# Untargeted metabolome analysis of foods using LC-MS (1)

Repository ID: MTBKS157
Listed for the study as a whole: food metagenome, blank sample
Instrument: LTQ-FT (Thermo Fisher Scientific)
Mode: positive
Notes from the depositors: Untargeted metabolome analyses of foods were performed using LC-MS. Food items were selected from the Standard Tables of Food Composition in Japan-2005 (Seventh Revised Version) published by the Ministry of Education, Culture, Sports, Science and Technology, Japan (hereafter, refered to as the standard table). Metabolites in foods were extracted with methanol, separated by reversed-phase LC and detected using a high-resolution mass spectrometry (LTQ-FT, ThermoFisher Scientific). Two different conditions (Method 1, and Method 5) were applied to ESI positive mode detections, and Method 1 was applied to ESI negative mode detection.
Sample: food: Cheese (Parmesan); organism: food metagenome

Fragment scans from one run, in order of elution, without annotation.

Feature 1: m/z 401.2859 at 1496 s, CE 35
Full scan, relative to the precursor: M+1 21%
{"m_z": [384.2385,383.2361,366.3961,365.4004,355.2316,271.2884,227.1373,199.0458,175.1116,158.0360], "ab": [472,105,999,63,93,114,160,75,688,69]}

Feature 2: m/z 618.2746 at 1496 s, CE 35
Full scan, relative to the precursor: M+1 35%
{"m_z": [601.2714,584.1938,573.5015,548.5161,542.9561,524.5190,490.4875,470.0223,454.1080,393.1348,326.1997], "ab": [260,186,999,256,397,372,133,710,123,141,435]}

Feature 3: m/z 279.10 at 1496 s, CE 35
{"m_z": [262.1849,261.0744,216.1187,149.9316,132.9820,103.9608], "ab": [92,39,32,999,136,34]}

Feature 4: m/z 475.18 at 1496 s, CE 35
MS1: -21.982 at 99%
{"m_z": [249.1703], "ab": [999]}

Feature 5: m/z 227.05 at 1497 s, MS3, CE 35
{"m_z": [209.0733,180.8795,115.9032,97.9114], "ab": [999,127,163,46]}

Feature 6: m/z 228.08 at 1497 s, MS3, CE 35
{"m_z": [210.0322,182.0066,116.9317,116.0648], "ab": [999,65,60,123]}

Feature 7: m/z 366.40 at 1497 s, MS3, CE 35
{"m_z": [349.1719,348.2894,332.2675,322.3098,307.3506,306.2673,305.2039,288.4829,263.1515,252.1490,223.3144,209.3282], "ab": [328,760,44,851,286,999,653,34,142,44,50,129]}

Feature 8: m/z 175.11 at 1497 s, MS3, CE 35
{"m_z": [157.9698,157.1003,140.3388,130.0956,115.9893,70.2183,59.8968], "ab": [999,698,79,404,408,100,55]}

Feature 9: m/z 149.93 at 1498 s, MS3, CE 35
{"m_z": [132.9733,103.9572], "ab": [999,350]}

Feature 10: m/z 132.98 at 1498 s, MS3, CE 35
{"m_z": [105.0119,87.0185,84.8992,74.6921,60.7173], "ab": [839,999,328,191,218]}

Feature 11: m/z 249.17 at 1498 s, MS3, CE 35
{"m_z": [231.0547,180.0256,151.9901,150.2473], "ab": [999,75,815,142]}

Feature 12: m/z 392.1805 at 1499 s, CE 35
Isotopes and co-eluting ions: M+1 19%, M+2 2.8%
{"m_z": [228.0785,227.0689,209.9966,167.0694,165.9886,121.0065,120.0238], "ab": [999,883,38,402,493,48,72]}

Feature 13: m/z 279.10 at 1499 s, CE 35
{"m_z": [262.0587,261.1443,149.9662,132.8758,103.9954], "ab": [118,38,999,158,40]}

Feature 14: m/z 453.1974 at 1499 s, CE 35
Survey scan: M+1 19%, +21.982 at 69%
{"m_z": [435.1515,227.1218,209.0664], "ab": [52,999,128]}

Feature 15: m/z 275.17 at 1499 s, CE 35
{"m_z": [258.0718,257.1612,241.1451,229.2677,216.2028,215.0765,197.1859,175.0609,158.1339,157.2073,115.8680,114.9933,113.9783,112.9032,101.8903], "ab": [117,313,158,31,272,445,53,999,95,42,31,116,44,42,63]}

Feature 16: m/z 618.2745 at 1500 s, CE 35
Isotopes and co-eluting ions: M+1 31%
{"m_z": [602.5476,601.3041,581.2698,577.1567,575.4128,555.3614,535.5474,503.8455,486.5368,454.4299], "ab": [369,999,404,174,551,215,395,176,525,755]}

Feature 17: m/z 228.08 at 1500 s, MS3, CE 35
{"m_z": [210.1096,181.9929,117.0705,115.9368], "ab": [999,199,100,231]}

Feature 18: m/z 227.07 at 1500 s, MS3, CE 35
{"m_z": [209.1464,181.1403,115.9968], "ab": [999,90,145]}

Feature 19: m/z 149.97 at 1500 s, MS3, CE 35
{"m_z": [132.9977,103.9836], "ab": [999,254]}

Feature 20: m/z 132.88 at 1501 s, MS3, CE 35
{"m_z": [104.9150,89.1431,86.8721,75.0336,60.9167,56.8246], "ab": [865,101,999,229,200,127]}

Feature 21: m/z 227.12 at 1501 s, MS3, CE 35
{"m_z": [209.1259,181.0679,116.0184], "ab": [999,158,226]}

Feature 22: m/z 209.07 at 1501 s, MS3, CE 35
{"m_z": [181.0289], "ab": [999]}

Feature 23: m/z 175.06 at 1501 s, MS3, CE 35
{"m_z": [158.1244,156.9992,130.0371,115.9992,114.2280,111.8177,59.8106], "ab": [999,745,203,375,32,31,70]}

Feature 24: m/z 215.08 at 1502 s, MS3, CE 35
{"m_z": [197.1387,169.1123,142.9058,115.8652,115.0576,69.9361], "ab": [65,418,214,103,999,164]}

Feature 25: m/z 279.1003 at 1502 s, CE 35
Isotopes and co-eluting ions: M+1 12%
{"m_z": [262.1799,149.9416,132.9825,103.9411], "ab": [119,999,164,57]}

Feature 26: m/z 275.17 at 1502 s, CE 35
{"m_z": [258.1461,257.2077,241.1409,240.0611,216.1711,215.1020,197.0568,175.0760,158.1562,115.9974,114.9957,113.9749,113.0133,102.0811], "ab": [143,391,171,51,320,440,55,999,76,32,91,44,35,41]}

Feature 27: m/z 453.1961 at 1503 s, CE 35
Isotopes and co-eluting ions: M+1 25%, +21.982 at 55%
{"m_z": [435.1227,227.1671,209.0300], "ab": [33,999,85]}

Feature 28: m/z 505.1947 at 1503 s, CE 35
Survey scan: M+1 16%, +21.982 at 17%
{"m_z": [279.1907], "ab": [999]}

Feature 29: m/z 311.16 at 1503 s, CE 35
{"m_z": [294.2801,293.1784,275.2155,251.1798,250.2778,248.1431,147.0115,130.0460,128.9991], "ab": [70,999,205,35,40,74,110,42,479]}

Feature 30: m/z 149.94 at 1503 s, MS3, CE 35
{"m_z": [132.9171,104.0164], "ab": [999,251]}

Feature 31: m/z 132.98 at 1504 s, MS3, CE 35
{"m_z": [104.9621,86.9866,84.8702,74.7956,60.8267,56.8035,54.9471], "ab": [888,999,170,54,396,64,45]}

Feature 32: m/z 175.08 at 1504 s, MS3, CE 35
{"m_z": [158.0254,156.9896,140.0080,130.1237,115.9969,114.3118,111.9735,69.9345,59.9437], "ab": [999,717,47,171,548,49,31,33,111]}

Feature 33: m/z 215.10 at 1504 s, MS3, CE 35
{"m_z": [197.0412,179.1445,169.0347,143.1796,116.1404,114.9216,96.9098,70.0195], "ab": [102,136,587,103,77,999,38,210]}

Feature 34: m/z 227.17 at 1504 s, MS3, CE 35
{"m_z": [209.1197,180.9930,116.0117], "ab": [999,157,244]}

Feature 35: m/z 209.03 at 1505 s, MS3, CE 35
{"m_z": [181.1188], "ab": [999]}

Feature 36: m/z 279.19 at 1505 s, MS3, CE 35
{"m_z": [262.1349,216.0397,149.9734,133.0050,103.9811], "ab": [86,41,999,157,41]}

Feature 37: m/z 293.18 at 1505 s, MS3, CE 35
{"m_z": [275.1085,247.1583,181.9634,129.0813], "ab": [999,171,63,936]}

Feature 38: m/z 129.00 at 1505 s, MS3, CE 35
{"m_z": [111.0174,100.9855,83.9453], "ab": [88,80,999]}

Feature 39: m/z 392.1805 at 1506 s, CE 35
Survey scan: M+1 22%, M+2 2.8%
{"m_z": [227.0565,209.1483,166.0037,119.9684], "ab": [999,31,548,80]}

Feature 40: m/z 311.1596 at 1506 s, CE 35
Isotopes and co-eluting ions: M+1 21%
{"m_z": [294.2568,293.1611,275.1380,248.1563,147.0629,130.0954,129.0476], "ab": [111,999,296,57,165,63,518]}

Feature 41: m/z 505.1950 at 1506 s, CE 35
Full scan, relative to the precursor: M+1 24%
{"m_z": [279.1298], "ab": [999]}

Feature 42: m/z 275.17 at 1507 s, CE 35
{"m_z": [258.2148,257.1166,241.0925,240.2083,216.1325,215.0683,197.1566,175.1274,158.0665,157.0597,115.0382,102.0240], "ab": [176,243,74,46,313,344,53,999,130,34,112,56]}

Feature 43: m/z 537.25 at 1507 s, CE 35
{"m_z": [423.4811,371.9857,370.9053,333.1515,311.2762], "ab": [57,33,41,33,999]}

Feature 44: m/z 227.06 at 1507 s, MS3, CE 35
{"m_z": [209.1388,181.0607,116.0043], "ab": [999,122,203]}

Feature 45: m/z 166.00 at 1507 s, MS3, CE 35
{"m_z": [148.9978,119.9532], "ab": [78,999]}

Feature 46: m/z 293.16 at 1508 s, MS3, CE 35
{"m_z": [275.2068,247.2826,129.0598], "ab": [977,104,999]}

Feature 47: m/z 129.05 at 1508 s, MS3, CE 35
{"m_z": [100.9424,83.9495], "ab": [94,999]}

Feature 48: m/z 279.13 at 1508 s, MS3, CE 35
{"m_z": [262.0699,149.9321,132.9172,104.0371], "ab": [156,999,96,46]}

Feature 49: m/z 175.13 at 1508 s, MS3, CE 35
{"m_z": [158.0313,156.9722,130.1130,116.0122,114.9025,111.9128,59.8760], "ab": [999,486,202,436,38,31,194]}

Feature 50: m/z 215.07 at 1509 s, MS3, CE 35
{"m_z": [196.8990,169.1264,152.1717,143.1084,114.9861,97.7232,96.9050], "ab": [41,283,44,91,999,30,145]}

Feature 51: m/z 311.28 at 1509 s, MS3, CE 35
{"m_z": [293.2673,276.2757,275.2071,247.9413,147.0160,129.0157], "ab": [829,36,383,130,127,999]}

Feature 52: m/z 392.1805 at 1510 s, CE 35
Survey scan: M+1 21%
{"m_z": [227.0895,166.0259,120.0407], "ab": [999,579,63]}

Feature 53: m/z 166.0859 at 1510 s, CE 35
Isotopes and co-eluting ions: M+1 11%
{"m_z": [148.9593,119.9721], "ab": [91,999]}

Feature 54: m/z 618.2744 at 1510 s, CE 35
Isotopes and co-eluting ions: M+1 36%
{"m_z": [601.6136,600.4954,504.1217,487.6769,457.6576,454.4452,453.1312,392.0382,385.2801,372.2515,355.2845,334.2772], "ab": [297,999,164,83,49,104,59,260,35,65,55,96]}

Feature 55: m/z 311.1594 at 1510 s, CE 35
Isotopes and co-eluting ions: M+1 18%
{"m_z": [294.1304,293.2593,275.1465,248.1946,147.0596,130.0757,129.0402], "ab": [116,999,311,74,151,46,538]}

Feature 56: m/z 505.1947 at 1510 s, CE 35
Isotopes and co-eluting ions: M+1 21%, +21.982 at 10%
{"m_z": [279.1611], "ab": [999]}

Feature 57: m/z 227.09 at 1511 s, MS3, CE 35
{"m_z": [209.1146,181.0503,116.0377], "ab": [999,141,221]}

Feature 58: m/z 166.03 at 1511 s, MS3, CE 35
{"m_z": [149.0586,119.9195], "ab": [87,999]}

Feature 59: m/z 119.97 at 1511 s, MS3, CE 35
{"m_z": [102.9570,92.9159,91.1734,79.0346], "ab": [999,827,57,87]}

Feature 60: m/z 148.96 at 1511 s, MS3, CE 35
{"m_z": [130.9996,114.0212], "ab": [999,52]}

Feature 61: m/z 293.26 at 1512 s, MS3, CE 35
{"m_z": [275.1798,247.0571,128.9946,83.9855], "ab": [926,46,999,36]}

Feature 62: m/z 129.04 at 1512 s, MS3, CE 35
{"m_z": [111.1349,100.9474,83.9128], "ab": [41,99,999]}

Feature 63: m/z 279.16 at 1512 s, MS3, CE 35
{"m_z": [262.1737,261.0817,149.9519,132.8999,104.0880], "ab": [106,32,999,216,30]}

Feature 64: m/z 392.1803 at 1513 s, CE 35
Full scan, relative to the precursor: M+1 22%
{"m_z": [227.1159,209.1062,166.0876,120.0254], "ab": [999,36,509,66]}

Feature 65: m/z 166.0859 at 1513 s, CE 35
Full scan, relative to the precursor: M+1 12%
{"m_z": [149.0079,119.9603], "ab": [79,999]}

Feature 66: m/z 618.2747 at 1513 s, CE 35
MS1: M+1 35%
{"m_z": [601.6080,600.4517,599.3283,503.2483,485.5258,457.3214,453.1139,403.4529,391.9772,339.9523], "ab": [204,999,99,35,136,149,228,69,156,51]}

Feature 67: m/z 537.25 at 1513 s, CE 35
{"m_z": [522.6775,311.2469], "ab": [31,999]}

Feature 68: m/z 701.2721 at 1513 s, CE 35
{"m_z": [656.1360,654.8767,627.1101,558.3766,497.4719,475.6835,475.0798], "ab": [234,348,231,431,539,165,999]}

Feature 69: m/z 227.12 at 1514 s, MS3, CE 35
{"m_z": [209.0446,181.0701,116.0058], "ab": [999,141,220]}

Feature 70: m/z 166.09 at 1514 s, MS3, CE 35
{"m_z": [149.0249,119.9342], "ab": [126,999]}

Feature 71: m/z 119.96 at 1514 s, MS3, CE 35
{"m_z": [102.9447,92.9526,91.0354], "ab": [619,999,74]}

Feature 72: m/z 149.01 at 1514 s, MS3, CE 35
{"m_z": [130.9275], "ab": [999]}

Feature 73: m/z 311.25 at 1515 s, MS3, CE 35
{"m_z": [294.3310,293.1378,275.2708,146.9566,129.0998], "ab": [45,999,117,62,321]}

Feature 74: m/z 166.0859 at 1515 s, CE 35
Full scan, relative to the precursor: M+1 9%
{"m_z": [148.9563,119.9463], "ab": [105,999]}
